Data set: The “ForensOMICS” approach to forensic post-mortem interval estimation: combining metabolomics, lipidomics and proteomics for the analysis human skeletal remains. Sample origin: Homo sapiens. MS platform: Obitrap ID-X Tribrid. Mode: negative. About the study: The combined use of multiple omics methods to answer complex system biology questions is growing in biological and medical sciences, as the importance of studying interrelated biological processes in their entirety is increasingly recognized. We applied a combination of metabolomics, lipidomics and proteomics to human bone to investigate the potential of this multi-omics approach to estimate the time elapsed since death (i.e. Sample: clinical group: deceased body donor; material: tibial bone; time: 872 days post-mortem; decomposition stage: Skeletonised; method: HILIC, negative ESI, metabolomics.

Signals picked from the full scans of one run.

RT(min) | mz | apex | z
4.39 | 871.652 | 7.3e4 | 1
4.39 | 536.393 | 6.4e4 | 1
4.39 | 706.561 | 6.1e4 | -
4.39 | 877.620 | 6.1e4 | -
4.39 | 565.420 | 5.5e4 | -
4.40 | 507.367 | 9.1e4 | -
4.40 | 662.407 | 5.5e4 | 1
4.41 | 459.325 | 7.9e4 | 1
4.41 | 628.500 | 5.6e4 | -
4.42 | 609.391 | 7.0e4 | 1
4.42 | 512.405 | 6.7e4 | 1
4.43 | 640.513 | 9.0e4 | -
4.43 | 485.386 | 6.4e4 | 1
4.43 | 657.504 | 5.9e4 | -
4.43 | 633.507 | 5.2e4 | 1
4.43 | 754.490 | 4.5e4 | -
4.44 | 627.497 | 1.1e5 | -
4.45 | 477.393 | 1.5e5 | 1
4.45 | 377.294 | 6.9e4 | 1
4.46 | 808.537 | 4.8e4 | -
4.47 | 694.560 | 7.6e4 | 1
4.47 | 539.466 | 4.5e4 | -
4.48 | 711.551 | 5.3e4 | -
4.51 | 503.409 | 8.0e4 | 1
4.53 | 782.447 | 5.7e4 | -
4.53 | 536.503 | 2.7e5 | 1
4.54 | 675.452 | 4.9e4 | 1
4.55 | 565.482 | 2.1e5 | 1
4.55 | 630.485 | 6.2e4 | 1
4.55 | 552.381 | 5.4e4 | 1
4.56 | 562.409 | 1.9e5 | 1
4.56 | 781.443 | 1.5e5 | -
4.56 | 909.754 | 1.2e5 | -
4.56 | 762.532 | 1.0e5 | 1
4.56 | 622.474 | 7.6e4 | -
4.56 | 917.417 | 4.9e4 | -
4.57 | 1155.970 | 1.5e5 | 1
4.57 | 887.645 | 8.3e4 | 1
4.57 | 849.430 | 7.8e4 | 1
4.57 | 1031.881 | 6.8e4 | -
